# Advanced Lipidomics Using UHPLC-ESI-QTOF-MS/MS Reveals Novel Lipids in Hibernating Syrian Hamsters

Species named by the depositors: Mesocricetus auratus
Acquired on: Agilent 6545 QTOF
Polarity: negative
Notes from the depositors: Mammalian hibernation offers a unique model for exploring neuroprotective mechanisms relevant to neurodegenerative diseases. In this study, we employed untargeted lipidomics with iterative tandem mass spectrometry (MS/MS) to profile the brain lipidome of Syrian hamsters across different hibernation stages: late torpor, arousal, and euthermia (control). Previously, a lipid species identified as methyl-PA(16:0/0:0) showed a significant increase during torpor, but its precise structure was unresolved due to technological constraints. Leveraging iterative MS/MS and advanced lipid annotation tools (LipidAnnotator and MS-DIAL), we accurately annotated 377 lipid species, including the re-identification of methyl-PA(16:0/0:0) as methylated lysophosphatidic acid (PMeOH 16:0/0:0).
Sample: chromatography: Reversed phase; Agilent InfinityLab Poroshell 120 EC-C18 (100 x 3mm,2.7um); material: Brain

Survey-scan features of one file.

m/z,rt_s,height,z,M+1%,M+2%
659.537,746,2.0e3,1,50,44
1014.785,746,8.3e2,1,61,-
799.677,746,6.6e2,-,-,-
1059.810,746,5.9e2,-,-,-
83.930,747,5.9e2,-,-,-
898.734,747,9.2e2,1,58,-
688.555,747,7.5e2,-,-,-
1138.801,747,1.2e3,1,69,-
722.665,747,1.0e3,-,-,-
699.626,747,1.2e3,-,-,-
294.180,747,6.2e2,-,-,-
696.650,748,3.7e3,1,50,12
337.311,748,5.8e2,-,-,-
692.655,748,2.0e3,1,57,-
964.772,748,2.0e3,1,61,-
938.756,748,1.9e3,1,75,25
1024.040,748,1.3e3,-,-,-
788.639,748,6.1e2,-,-,-
789.627,748,6.1e2,1,70,-
966.788,748,3.3e3,1,61,23
737.638,748,1.5e3,-,-,-
766.689,748,9.8e2,-,-,-
730.637,748,5.9e2,-,-,-
990.788,749,1.9e3,1,53,-
983.019,749,1.3e3,-,-,-
746.641,749,1.2e3,1,52,53
773.661,749,1.0e3,-,-,-
738.654,749,9.2e2,-,-,-
824.658,749,7.7e2,-,-,-
1018.817,749,7.5e2,1,73,-
780.631,749,7.5e2,-,-,-
716.629,749,7.2e2,-,-,-
271.227,749,7.1e2,-,-,-
856.723,749,1.5e3,1,64,-
793.655,749,1.1e3,-,-,-
702.616,749,9.5e2,1,48,42
861.658,749,7.4e2,-,-,-
808.611,749,6.7e2,1,76,-
770.683,749,6.4e2,-,-,-
762.622,749,3.6e3,1,49,12
